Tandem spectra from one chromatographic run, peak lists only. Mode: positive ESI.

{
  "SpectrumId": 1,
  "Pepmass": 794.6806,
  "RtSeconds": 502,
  "peakList": [[100.1131,127],[184.0733,1257],[264.2703,250],[282.2817,81],[366.1582,81],[477.3971,92],[495.3635,87],[503.4105,207],[577.5141,325],[614.6252,180],[616.6437,78],[653.5402,100],[734.5228,96],[735.5363,130],[735.5623,114],[759.6588,178],[777.6044,150],[794.6818,10000]]
}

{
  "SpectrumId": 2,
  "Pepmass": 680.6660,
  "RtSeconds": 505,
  "peakList": [[59.0629,1445],[381.3012,1746],[383.3150,2021],[407.3163,969],[409.3315,469],[435.3427,613],[463.3775,594],[495.2662,350],[519.4378,493],[547.4690,651],[551.3252,366],[575.5039,1311],[603.5349,474],[604.5986,291],[607.3901,698],[663.4550,2111],[663.5620,392],[680.6672,10000]]
}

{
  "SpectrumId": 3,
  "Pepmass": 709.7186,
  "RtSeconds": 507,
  "peakList": [[59.0648,184],[88.1136,3037],[236.2391,667],[264.2628,215],[282.2785,159],[548.4580,199],[586.5796,183],[586.6098,160],[594.5577,322],[604.6024,3274],[608.3913,140],[622.6221,905],[664.4451,97],[664.4690,219],[691.6088,149],[692.5389,248],[692.5798,248],[709.7185,10000]]
}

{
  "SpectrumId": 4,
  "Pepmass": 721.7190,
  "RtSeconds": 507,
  "peakList": [[59.0637,903],[184.0752,180],[224.2362,222],[236.2392,1818],[254.2504,378],[264.2682,482],[321.2162,420],[369.3503,229],[370.3517,251],[451.2270,196],[579.5359,166],[580.5426,1384],[586.5918,657],[604.6007,10000],[622.6131,2482],[661.4988,662],[661.5169,573],[721.7147,2761]]
}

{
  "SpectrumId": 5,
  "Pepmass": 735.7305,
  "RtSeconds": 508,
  "peakList": [[59.0633,343],[88.1136,2170],[184.0731,505],[264.2755,286],[282.2809,665],[339.2706,121],[339.2967,364],[600.5991,108],[618.5975,383],[618.6194,574],[625.5077,220],[630.6230,2189],[636.6302,749],[648.6307,1068],[677.6420,172],[700.5103,116],[718.5256,825],[735.7330,10000]]
}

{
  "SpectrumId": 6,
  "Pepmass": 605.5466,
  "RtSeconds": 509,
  "peakList": [[81.0716,83],[88.1112,58],[109.1008,123],[223.0534,92],[236.2348,367],[237.2374,141],[243.1733,64],[247.2405,65],[264.2732,67],[265.2599,267],[267.2640,67],[271.2061,135],[279.1158,263],[335.1777,331],[549.2611,72],[587.5945,236],[603.5984,101],[605.5493,10000]]
}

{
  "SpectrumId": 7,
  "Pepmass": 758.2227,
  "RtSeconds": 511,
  "peakList": [[147.0654,122],[184.0724,383],[207.0277,171],[221.0813,256],[281.0523,1238],[326.9689,187],[341.0173,585],[355.0662,341],[400.9879,61],[415.0364,461],[429.0894,878],[503.1035,941],[755.8211,67],[758.2206,10000]]
}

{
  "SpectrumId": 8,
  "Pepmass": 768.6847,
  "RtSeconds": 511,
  "peakList": [[88.1141,1969],[184.0739,5179],[277.2055,494],[282.2796,872],[310.3117,7987],[311.3198,523],[361.2642,896],[361.2815,2053],[369.3516,855],[389.3110,585],[579.5302,2321],[627.5120,372],[627.5412,3728],[768.6837,10000]]
}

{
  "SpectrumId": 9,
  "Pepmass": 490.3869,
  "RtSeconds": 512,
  "peakList": [[83.0875,1059],[100.1120,7251],[149.0221,434],[460.3368,457],[490.3868,10000]]
}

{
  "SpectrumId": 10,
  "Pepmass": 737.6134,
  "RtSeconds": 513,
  "peakList": [[88.1139,2707],[102.1149,316],[102.1270,791],[178.9979,817],[432.2694,434],[432.2896,2170],[579.5251,5707],[579.5588,754],[619.6072,779],[632.6353,788],[638.6288,791],[650.6434,1863],[677.5135,815],[677.5586,815],[702.5731,5395],[720.5363,560],[735.1926,566],[737.6241,10000]]
}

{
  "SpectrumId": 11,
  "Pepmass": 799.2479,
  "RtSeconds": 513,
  "peakList": [[59.0597,2090],[184.0719,3688],[670.6061,2347],[760.5886,10000],[782.5499,2537]]
}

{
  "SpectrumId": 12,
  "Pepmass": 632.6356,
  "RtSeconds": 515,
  "peakList": [[262.2512,103],[263.2568,107],[264.2635,223],[266.2832,1103],[268.3026,150],[284.2867,195],[286.3051,56],[349.3433,164],[366.3595,63],[366.3885,147],[614.6204,2593],[632.6307,10000]]
}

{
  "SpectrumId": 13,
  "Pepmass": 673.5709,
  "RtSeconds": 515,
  "peakList": [[672.6287,234],[673.3442,94],[673.3936,304],[673.4495,140],[673.5390,1870],[673.5801,4004],[673.6302,10000]]
}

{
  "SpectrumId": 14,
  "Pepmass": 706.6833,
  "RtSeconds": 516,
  "peakList": [[147.1110,883],[184.0686,947],[333.2772,2615],[339.2901,859],[367.3356,1061],[385.3466,10000],[407.3175,2757],[409.3318,4576],[411.3439,4962],[433.3331,4924],[435.3447,1225],[547.4652,5203],[573.4879,4780],[601.5052,1012],[629.5395,825],[671.5600,4442],[689.5735,4652],[706.6737,7727]]
}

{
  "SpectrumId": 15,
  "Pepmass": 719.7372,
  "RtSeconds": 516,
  "peakList": [[88.1117,3415],[184.0729,3096],[185.0809,1448],[282.2822,1490],[370.3472,3074],[398.3279,1063],[607.4808,1750],[618.5909,2143],[618.6273,9965],[632.6315,2677],[656.6112,1364],[659.6274,456],[702.6053,1411],[719.7305,10000]]
}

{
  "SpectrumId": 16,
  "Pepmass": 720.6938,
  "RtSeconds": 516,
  "peakList": [[59.0626,1274],[88.1124,245],[184.0748,805],[296.2960,239],[317.2166,309],[335.2222,223],[369.3538,2251],[579.5380,9712],[601.6004,256],[614.6140,258],[618.6322,173],[619.6161,1779],[632.6190,175],[644.6426,618],[661.5300,179],[685.5695,637],[703.5652,691],[720.6891,10000]]
}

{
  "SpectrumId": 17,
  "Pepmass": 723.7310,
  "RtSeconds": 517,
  "peakList": [[88.1139,3181],[135.1184,69],[161.1353,97],[264.2697,539],[301.2173,106],[369.3538,1265],[370.3571,1691],[600.6092,196],[608.5665,97],[618.6189,2263],[624.6173,222],[624.6418,140],[636.6322,864],[670.5702,95],[688.5803,223],[706.5042,233],[706.5844,147],[723.7346,10000]]
}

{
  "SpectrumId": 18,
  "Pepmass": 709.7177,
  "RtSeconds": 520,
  "peakList": [[59.0650,408],[74.0994,1171],[88.1096,113],[250.2551,143],[252.2658,143],[264.2719,807],[594.5263,147],[594.5504,147],[594.5779,147],[618.6129,3806],[636.6220,797],[636.6474,456],[646.6276,230],[646.6528,77],[664.6539,233],[674.5827,313],[709.7141,10000]]
}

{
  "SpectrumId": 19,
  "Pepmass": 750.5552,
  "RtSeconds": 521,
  "peakList": [[88.1133,1159],[310.3097,59],[361.2679,128],[364.2620,171],[369.3526,381],[390.2773,177],[651.6489,800],[672.5479,58],[705.4855,981],[709.3427,298],[709.3718,1602],[750.5576,10000]]
}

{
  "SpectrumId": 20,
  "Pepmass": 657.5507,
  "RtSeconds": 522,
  "peakList": [[309.0464,825],[355.2647,913],[383.3112,7156],[384.3192,10000],[411.3452,2364],[412.3473,3694],[439.3789,1395],[440.3866,5020],[468.4072,991],[496.4469,2442],[523.4656,1479],[524.4707,2836],[524.4868,1568],[552.5079,3943],[592.3864,917],[622.4334,1074],[622.6002,1075],[640.4310,1051]]
}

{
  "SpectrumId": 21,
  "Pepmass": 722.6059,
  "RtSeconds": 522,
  "peakList": [[149.1300,255],[243.2061,366],[301.2261,333],[319.2245,400],[327.0777,270],[337.2357,255],[369.3531,9038],[370.3564,528],[452.2314,317],[453.2134,363],[579.3656,898],[579.5352,514],[607.5517,883],[607.5706,1036],[687.5637,887],[705.5020,10000],[705.5541,801],[722.5970,6113]]
}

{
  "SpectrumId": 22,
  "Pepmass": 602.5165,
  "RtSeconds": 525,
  "peakList": [[88.0791,505],[88.1143,6387],[602.5145,10000]]
}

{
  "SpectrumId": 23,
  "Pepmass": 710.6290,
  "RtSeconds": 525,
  "peakList": [[59.0626,146],[369.3553,225],[410.3392,208],[411.3577,268],[412.3372,223],[412.3630,119],[413.3650,209],[438.3589,184],[439.3698,169],[492.4092,460],[493.3922,163],[493.4187,468],[520.4199,134],[520.4479,201],[521.4428,634],[633.6422,535],[665.4568,170],[710.6251,10000]]
}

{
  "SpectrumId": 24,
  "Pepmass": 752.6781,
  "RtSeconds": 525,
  "peakList": [[88.1115,2527],[361.2689,595],[381.3203,178],[392.2967,286],[455.3423,356],[493.4179,522],[521.4532,626],[549.4877,1799],[581.3804,256],[611.5330,622],[634.6504,153],[650.6402,194],[653.6390,194],[707.5107,605],[717.5967,590],[735.5449,124],[735.5929,165],[752.6718,10000]]
}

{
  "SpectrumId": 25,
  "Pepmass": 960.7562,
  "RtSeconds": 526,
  "peakList": [[309.2215,454],[337.2716,562],[597.4829,663],[599.5032,7422],[615.4913,369],[621.4905,451],[623.5031,4444],[625.5090,1148],[625.5297,490],[645.4912,711],[900.6461,627],[902.7006,615],[925.7252,10000],[930.5644,394],[942.7393,357],[943.7198,516],[943.7947,437]]
}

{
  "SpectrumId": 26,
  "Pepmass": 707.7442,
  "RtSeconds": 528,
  "peakList": [[88.1126,1826],[262.2538,990],[369.3479,1176],[370.3371,1472],[409.3821,825],[433.3177,1698],[468.4250,883],[524.4837,4270],[590.6237,867],[608.6080,755],[608.6295,4689],[630.5259,1024],[644.6307,1165],[672.5968,2606],[689.6755,804],[690.6036,804],[690.6247,804],[707.7403,10000]]
}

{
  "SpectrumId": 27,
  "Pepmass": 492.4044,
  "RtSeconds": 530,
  "peakList": [[88.1162,370],[100.1144,158],[101.1090,554],[101.1203,238],[102.1285,10000],[251.0448,624],[307.1104,1104],[363.1720,2798],[391.2185,156],[409.1892,478],[409.2292,159],[411.0886,638],[419.2237,323],[419.2360,1750],[462.2958,339],[475.2965,3423]]
}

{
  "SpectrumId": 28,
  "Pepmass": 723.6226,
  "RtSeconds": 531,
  "peakList": [[59.0635,269],[74.0982,1983],[252.2756,248],[264.2695,1855],[282.2753,300],[282.2864,282],[370.3377,172],[426.3926,185],[478.3259,196],[608.5596,468],[614.6064,277],[614.6257,542],[614.6580,249],[632.6316,10000],[650.6461,3159],[663.4557,777],[705.6868,178],[706.5037,2584]]
}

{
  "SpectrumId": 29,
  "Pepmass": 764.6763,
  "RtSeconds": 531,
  "peakList": [[88.1149,679],[100.1158,804],[102.1272,584],[115.0850,493],[184.0744,942],[185.0735,495],[340.2875,490],[447.3304,1123],[448.3265,1768],[579.5319,10000],[633.6464,865],[656.5290,400],[665.6701,725],[686.5594,819],[705.4805,415],[719.5084,503],[746.5906,768],[764.6737,6289]]
}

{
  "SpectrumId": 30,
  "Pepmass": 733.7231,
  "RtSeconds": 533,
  "peakList": [[184.0720,1276],[301.2164,813],[337.2630,524],[369.3494,6238],[370.3557,10000],[494.4293,664],[549.4724,581],[549.4952,860],[550.4926,5531],[614.6379,547],[616.6331,1020],[632.6364,6782],[634.6495,6286],[670.5544,615],[670.5798,932],[673.6288,1287],[715.6074,1662],[733.7128,2705]]
}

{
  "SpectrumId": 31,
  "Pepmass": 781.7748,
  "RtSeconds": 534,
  "peakList": [[88.1130,1341],[132.1375,5271],[184.0732,3479],[475.3286,1404],[476.3243,1448],[576.5076,2560],[578.5210,1694],[597.4930,1672],[598.4908,7552],[699.6401,1330],[721.4786,1458],[722.4855,8349],[722.5444,2865],[728.6305,1358],[746.6251,10000],[746.6586,1594],[763.6328,2001],[781.7708,6663]]
}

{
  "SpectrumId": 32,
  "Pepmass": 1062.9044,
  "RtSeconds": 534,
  "peakList": [[282.2780,775],[310.3069,1373],[310.3271,240],[311.3147,820],[336.3220,308],[413.2682,1016],[638.5499,521],[638.5743,247],[666.5804,379],[672.6226,10000],[751.5469,230],[777.5346,234],[777.5532,292],[780.5590,293],[1002.7381,266],[1045.8032,972],[1045.8352,3945],[1045.8740,1006]]
}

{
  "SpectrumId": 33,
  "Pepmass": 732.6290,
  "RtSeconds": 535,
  "peakList": [[147.1171,97],[161.1341,83],[184.0723,820],[205.1951,67],[301.2174,284],[367.3262,163],[369.3507,2695],[459.3487,232],[461.3762,83],[547.3391,109],[549.4937,713],[647.4572,395],[669.5527,306],[672.6270,241],[674.6198,80],[714.6058,331],[714.6318,207],[732.6282,10000]]
}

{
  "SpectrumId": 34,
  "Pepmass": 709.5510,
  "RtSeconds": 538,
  "peakList": [[88.1155,123],[278.2825,296],[341.2093,598],[369.3541,428],[370.3575,287],[410.3298,195],[438.3790,202],[464.3867,156],[549.4875,282],[550.4811,218],[550.5068,353],[578.5245,319],[628.6284,181],[646.6518,2499],[664.6704,699],[668.2573,140],[691.6663,127],[709.5504,10000]]
}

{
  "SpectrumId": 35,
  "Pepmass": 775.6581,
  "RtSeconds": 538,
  "peakList": [[59.0641,536],[88.1126,148],[89.1139,66],[184.0750,357],[185.0674,72],[185.0789,72],[221.0887,104],[445.1998,1166],[463.2145,415],[550.4847,185],[616.1881,174],[658.6584,450],[674.6473,273],[676.6522,182],[715.4418,1102],[715.4616,2651],[757.5778,145],[775.6512,10000]]
}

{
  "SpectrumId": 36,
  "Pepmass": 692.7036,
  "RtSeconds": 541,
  "peakList": [[88.1145,6343],[291.1213,2500],[347.1680,3227],[347.1824,10000],[348.1748,5364],[369.3540,3585],[403.2357,6955],[404.2451,5050],[459.2850,2855],[460.2888,2858],[460.3061,5432],[463.3770,2295],[467.4236,2880],[469.4214,2887],[492.4038,2365],[634.6580,2685],[657.5927,4636],[692.7113,5612]]
}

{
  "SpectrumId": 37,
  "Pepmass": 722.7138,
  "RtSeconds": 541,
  "peakList": [[59.0628,2077],[369.3515,1103],[423.3466,1123],[425.3625,4208],[449.3628,1939],[451.3743,658],[463.3810,2036],[477.3915,1181],[505.4248,583],[533.4612,564],[547.4686,755],[561.4891,1313],[575.5054,1803],[589.5141,632],[607.5667,1130],[704.6954,754],[705.6113,561],[722.7108,10000]]
}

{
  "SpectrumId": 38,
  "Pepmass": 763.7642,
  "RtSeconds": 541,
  "peakList": [[74.0965,342],[100.1119,1201],[101.1124,354],[184.0722,4240],[185.0758,665],[264.2677,1313],[278.2860,329],[370.3569,278],[465.3827,351],[466.3910,370],[468.4111,313],[490.3882,320],[602.5229,443],[628.6262,598],[628.6416,559],[646.6473,10000],[664.6582,3047],[763.7712,2323]]
}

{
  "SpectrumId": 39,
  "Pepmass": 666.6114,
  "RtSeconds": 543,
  "peakList": [[254.2718,142],[264.2677,1129],[265.2723,1445],[266.2764,536],[280.2870,112],[282.2780,167],[283.2803,179],[369.3553,200],[370.3497,436],[371.3590,295],[382.3946,113],[618.6560,153],[630.6413,817],[646.6342,276],[647.6530,291],[648.6568,10000],[649.5649,129],[649.5940,111]]
}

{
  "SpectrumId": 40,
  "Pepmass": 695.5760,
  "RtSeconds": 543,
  "peakList": [[147.1160,216],[149.1313,147],[161.1314,358],[215.1811,225],[233.2303,118],[243.2088,188],[253.2517,132],[257.2280,133],[309.2415,142],[327.2320,578],[367.3368,233],[369.3506,3647],[407.2573,163],[408.2613,147],[579.5292,335],[580.5385,10000],[678.5289,118],[695.5709,9092]]
}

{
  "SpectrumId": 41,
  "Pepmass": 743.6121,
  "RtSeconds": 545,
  "peakList": [[59.0616,1193],[59.0755,1193],[184.0743,7370],[185.0800,2111],[203.1810,2766],[602.5204,10000],[683.4037,1014],[690.4933,5099],[700.4930,1027],[708.5014,8264]]
}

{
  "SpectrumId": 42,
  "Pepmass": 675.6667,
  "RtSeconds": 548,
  "peakList": [[360.3522,3284],[640.6285,10000],[658.6406,224],[675.6637,1407]]
}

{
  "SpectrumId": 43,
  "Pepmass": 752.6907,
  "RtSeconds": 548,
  "peakList": [[59.0629,2402],[59.0748,306],[74.0978,480],[88.0740,785],[88.1123,10000],[203.1840,341],[361.2583,303],[361.2744,1136],[365.1569,1295],[369.3575,766],[383.1677,780],[392.2944,316],[523.4651,365],[611.5316,591],[641.6002,404],[711.3708,638]]
}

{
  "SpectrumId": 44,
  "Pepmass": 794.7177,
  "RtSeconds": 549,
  "peakList": [[74.0961,213],[100.1136,592],[102.1277,667],[184.0748,2848],[337.2350,195],[338.2374,260],[369.3497,306],[514.4608,161],[538.4543,247],[680.6172,277],[696.5845,2263],[712.5695,6375],[734.5464,576],[735.5479,384],[756.6083,292],[756.6258,292],[758.6130,390],[794.7088,10000]]
}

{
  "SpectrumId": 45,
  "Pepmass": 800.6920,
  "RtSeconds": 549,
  "peakList": [[184.0723,5555],[185.0767,1659],[318.1914,653],[392.2958,966],[400.3337,976],[504.4196,1095],[640.6039,926],[640.6388,1543],[680.6066,2454],[680.6558,1272],[696.5715,966],[696.5920,966],[740.5469,1327],[740.6213,10000],[740.6462,4526],[741.5950,996],[747.5278,2500],[782.7487,1365]]
}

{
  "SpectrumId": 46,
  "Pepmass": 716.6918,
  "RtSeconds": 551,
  "peakList": [[59.0630,2190],[59.0853,51],[369.3491,127],[370.3724,62],[445.1883,77],[609.2632,85],[699.5122,61],[716.6937,10000]]
}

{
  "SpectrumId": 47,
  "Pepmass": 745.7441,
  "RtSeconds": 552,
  "peakList": [[88.0775,969],[88.1132,4993],[184.0724,510],[185.0775,71],[353.2267,99],[370.3575,76],[384.3688,129],[445.2568,83],[604.5389,210],[680.6074,240],[685.6539,258],[687.5554,425],[745.7371,10000]]
}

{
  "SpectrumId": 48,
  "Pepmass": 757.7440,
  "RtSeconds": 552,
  "peakList": [[83.0867,184],[100.1134,2747],[184.0723,133],[337.2436,735],[338.2447,636],[397.2922,67],[696.5807,54],[696.5980,60],[697.5847,2206],[755.2049,53],[757.7432,10000]]
}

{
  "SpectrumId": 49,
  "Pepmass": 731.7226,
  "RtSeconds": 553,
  "peakList": [[74.0985,2298],[102.1272,78],[184.0734,2354],[264.2631,187],[265.2719,438],[303.2550,67],[369.3484,627],[369.3642,148],[370.3590,406],[371.3487,296],[475.4702,251],[503.5089,603],[616.5752,286],[671.6004,2452],[671.6516,99],[714.5842,308],[729.3772,104],[731.7281,10000]]
}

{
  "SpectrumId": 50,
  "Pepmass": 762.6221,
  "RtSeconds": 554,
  "peakList": [[184.0733,899],[263.2359,409],[463.3792,4609],[465.3948,10000],[467.4110,581],[489.3927,405],[491.4106,4185],[493.4246,347],[517.4255,1024],[519.4399,2327],[545.4562,3343],[547.4728,986],[573.4877,3804],[575.5031,874],[601.5201,4752],[680.6204,4023],[702.6071,240],[745.6353,1446]]
}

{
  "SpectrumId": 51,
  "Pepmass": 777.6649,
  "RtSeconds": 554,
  "peakList": [[59.0630,950],[88.1139,85],[264.2683,248],[321.2061,72],[549.3947,94],[571.4551,296],[571.4807,224],[578.5178,193],[640.6292,76],[641.6433,102],[660.6675,1059],[678.6379,79],[678.6760,445],[717.4709,332],[717.5556,314],[759.6315,277],[760.5485,83],[777.6631,10000]]
}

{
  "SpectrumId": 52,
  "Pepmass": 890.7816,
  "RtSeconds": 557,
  "peakList": [[243.2106,218],[261.2212,647],[573.4877,1647],[575.5020,388],[576.5065,334],[577.5180,3147],[591.4935,416],[592.5007,263],[593.5046,332],[599.5029,2581],[601.5189,191],[603.5313,267],[616.5020,344],[617.5065,527],[837.7311,1052],[855.7428,10000],[873.7448,444],[890.7762,6777]]
}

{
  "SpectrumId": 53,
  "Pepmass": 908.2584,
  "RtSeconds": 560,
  "peakList": [[221.0855,309],[222.0822,162],[281.0511,304],[283.0490,130],[295.1022,125],[341.0181,280],[343.0130,266],[355.0722,588],[356.0718,377],[357.0716,649],[400.9872,129],[429.0894,714],[430.0854,589],[431.0852,928],[597.4777,573],[599.5039,436],[891.6934,172],[908.2563,10000]]
}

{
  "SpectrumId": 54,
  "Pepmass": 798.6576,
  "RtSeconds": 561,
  "peakList": [[88.1151,161],[161.1281,248],[184.0751,616],[279.1660,163],[391.2828,1926],[499.3643,382],[501.4016,438],[525.3897,812],[527.3957,449],[575.5031,2529],[577.5213,1417],[680.6373,255],[713.5607,196],[713.5962,704],[749.4893,334],[780.5624,546],[796.1065,207],[798.6489,10000]]
}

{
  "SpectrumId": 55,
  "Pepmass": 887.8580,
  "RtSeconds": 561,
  "peakList": [[88.1135,1131],[264.2711,188],[502.4992,174],[547.4570,203],[551.5031,175],[575.5064,452],[576.5065,812],[578.5185,217],[600.4937,205],[613.4887,190],[614.4855,328],[782.7351,1289],[786.6022,742],[800.7540,535],[827.7056,214],[852.7220,422],[870.7327,1528],[887.8533,10000]]
}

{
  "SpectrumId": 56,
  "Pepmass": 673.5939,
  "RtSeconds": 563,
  "peakList": [[95.0907,180],[123.1120,188],[135.1180,340],[147.1182,504],[159.1151,466],[161.1357,176],[215.1806,226],[219.2118,182],[233.2349,282],[243.2087,288],[259.2407,298],[287.2520,157],[287.2737,459],[305.2456,1357],[367.3422,1990],[369.3517,10000],[385.3019,242],[673.5950,8286]]
}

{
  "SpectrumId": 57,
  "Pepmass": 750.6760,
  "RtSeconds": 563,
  "peakList": [[88.1132,1731],[339.2873,50],[451.3791,272],[453.3956,447],[463.3785,109],[465.3925,76],[477.3922,393],[479.4034,59],[491.4090,171],[493.4292,179],[505.4243,134],[521.4523,80],[549.4868,296],[561.4907,114],[563.5106,54],[575.4996,267],[589.5196,81],[750.6729,10000]]
}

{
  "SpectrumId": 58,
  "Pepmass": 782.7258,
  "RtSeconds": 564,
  "peakList": [[88.0772,90],[88.1132,4393],[184.0721,1703],[264.2672,91],[495.4405,151],[509.4246,87],[523.4728,635],[551.5009,1353],[577.5190,69],[723.4934,159],[765.6307,76],[782.7222,10000]]
}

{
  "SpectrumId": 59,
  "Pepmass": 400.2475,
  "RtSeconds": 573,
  "peakList": [[74.0989,1248],[88.1134,10000],[235.9306,318],[400.2455,2900]]
}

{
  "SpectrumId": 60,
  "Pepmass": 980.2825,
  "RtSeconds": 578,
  "peakList": [[147.0657,84],[207.0294,211],[221.0859,547],[281.0493,938],[295.1040,195],[341.0150,467],[355.0721,750],[369.1274,170],[415.0362,649],[429.0931,1294],[503.1063,1207],[822.6611,113],[898.7059,177],[926.7797,240],[963.2285,92],[963.7214,122],[963.7505,122],[980.2706,10000]]
}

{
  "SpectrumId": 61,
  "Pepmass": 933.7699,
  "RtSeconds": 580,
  "peakList": [[59.0630,388],[848.6813,1041],[856.7502,61],[898.7738,78],[933.7748,10000]]
}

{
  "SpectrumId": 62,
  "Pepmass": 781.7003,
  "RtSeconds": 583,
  "peakList": [[59.0633,1080],[184.0760,101],[223.0402,67],[475.3354,150],[476.3212,129],[481.4360,53],[482.4213,79],[495.4326,80],[579.5182,105],[580.5197,288],[598.4889,318],[722.4794,348],[722.5488,65],[728.6185,97],[746.6003,345],[746.6242,177],[746.6605,57],[781.7024,10000]]
}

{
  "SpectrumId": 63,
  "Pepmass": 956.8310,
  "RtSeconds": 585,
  "peakList": [[88.1125,483],[597.4895,459],[610.5110,247],[611.5053,495],[623.5220,281],[637.5274,316],[798.6453,682],[798.6688,707],[871.6558,222],[871.7349,222],[873.7113,222],[874.6975,10000],[898.6553,375],[898.7027,1302],[921.8095,456],[938.8096,307],[939.7618,307],[947.7225,809]]
}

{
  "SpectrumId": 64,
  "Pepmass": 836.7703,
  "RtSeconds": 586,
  "peakList": [[88.1130,2695],[184.0717,82],[313.2747,62],[521.4522,62],[523.4747,400],[545.4637,83],[549.4854,601],[551.5061,840],[563.4711,162],[575.5128,55],[577.5204,1400],[578.5270,74],[579.5299,75],[605.5540,461],[819.6995,194],[819.7297,66],[834.0964,56],[836.7636,10000]]
}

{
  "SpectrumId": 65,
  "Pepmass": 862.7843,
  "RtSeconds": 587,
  "peakList": [[88.0759,89],[88.1133,3179],[547.4747,138],[549.4874,312],[563.4662,92],[575.5026,2295],[577.5194,430],[589.4810,130],[603.5334,1675],[761.5776,54],[845.7187,206],[862.7788,10000]]
}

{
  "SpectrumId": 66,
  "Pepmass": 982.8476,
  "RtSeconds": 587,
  "peakList": [[88.1138,572],[429.0899,104],[622.4822,130],[824.6842,476],[897.6978,896],[899.6879,116],[899.7221,312],[900.7132,10000],[905.6509,113],[924.6776,152],[924.7107,874],[947.8071,115],[950.7924,116],[965.7383,851]]
}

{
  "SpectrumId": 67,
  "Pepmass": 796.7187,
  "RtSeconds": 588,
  "peakList": [[184.0725,371],[495.4385,687],[496.4388,701],[497.4468,906],[498.4496,969],[499.4516,604],[521.4492,598],[522.4467,1029],[523.4523,476],[547.4772,249],[549.4855,260],[550.4844,587],[551.4867,509],[575.5049,273],[577.5156,447],[578.5093,1058],[579.5085,614],[796.7186,10000]]
}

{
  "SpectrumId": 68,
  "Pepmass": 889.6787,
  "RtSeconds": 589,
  "peakList": [[88.0793,231],[88.1132,7224],[89.1166,788],[573.4829,415],[575.5038,802],[576.5090,948],[591.5012,297],[601.5175,2285],[602.5210,4235],[603.5433,268],[604.5360,809],[788.6144,233],[823.6764,282],[872.7512,219],[886.9585,260],[889.6664,10000]]
}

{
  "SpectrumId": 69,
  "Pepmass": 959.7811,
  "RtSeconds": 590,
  "peakList": [[59.0622,437],[88.1109,251],[521.4485,142],[573.4919,288],[597.4957,363],[599.5071,410],[823.6818,285],[827.6441,143],[857.7122,145],[874.6942,4116],[899.6668,10000],[900.6630,1448],[901.7170,1266],[923.6771,188],[923.7183,452],[924.7960,302],[942.5903,114],[959.7770,9443]]
}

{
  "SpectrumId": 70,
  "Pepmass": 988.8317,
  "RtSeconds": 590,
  "peakList": [[88.0805,165],[88.1134,1019],[519.4232,99],[521.4520,199],[599.5042,248],[601.5159,107],[602.5021,142],[824.6761,1276],[893.4851,260],[893.5280,173],[907.4934,175],[907.5248,153],[907.5602,175],[919.5605,176],[953.6246,269],[971.6388,135],[971.6706,662],[988.8265,10000]]
}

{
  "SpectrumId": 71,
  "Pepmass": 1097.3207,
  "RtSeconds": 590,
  "peakList": [[59.0623,215],[1097.3198,10000]]
}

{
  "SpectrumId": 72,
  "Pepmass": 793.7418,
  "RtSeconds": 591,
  "peakList": [[492.4138,1481],[493.4252,3154],[494.4280,5068],[495.4403,3609],[496.4441,9358],[519.4396,5011],[520.4437,10000],[521.4556,1336],[522.4592,3265],[524.4747,1827],[547.4694,1996],[548.4749,4608],[550.4899,2487],[575.5037,2621],[576.5067,7865],[577.5201,1671],[578.5203,5528],[604.5380,2483]]
}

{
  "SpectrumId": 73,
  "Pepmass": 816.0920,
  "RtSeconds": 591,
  "peakList": [[184.0699,10000],[798.7664,1316]]
}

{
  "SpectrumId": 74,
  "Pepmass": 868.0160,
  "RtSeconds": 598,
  "peakList": [[88.1133,5155],[89.1167,1894],[116.1451,10000],[117.1502,3011],[552.4785,587],[564.7985,1780],[565.8115,2969],[578.5189,1501],[579.5284,2103],[580.5318,5927],[586.5823,1813],[587.5896,907],[594.5206,913],[608.5778,1231],[611.8506,1235],[612.8740,618],[850.7386,2496],[850.7735,2730]]
}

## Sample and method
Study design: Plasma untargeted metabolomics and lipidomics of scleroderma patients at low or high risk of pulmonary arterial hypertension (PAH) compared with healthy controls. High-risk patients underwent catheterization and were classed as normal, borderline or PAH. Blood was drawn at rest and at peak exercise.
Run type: pooled QC
Method: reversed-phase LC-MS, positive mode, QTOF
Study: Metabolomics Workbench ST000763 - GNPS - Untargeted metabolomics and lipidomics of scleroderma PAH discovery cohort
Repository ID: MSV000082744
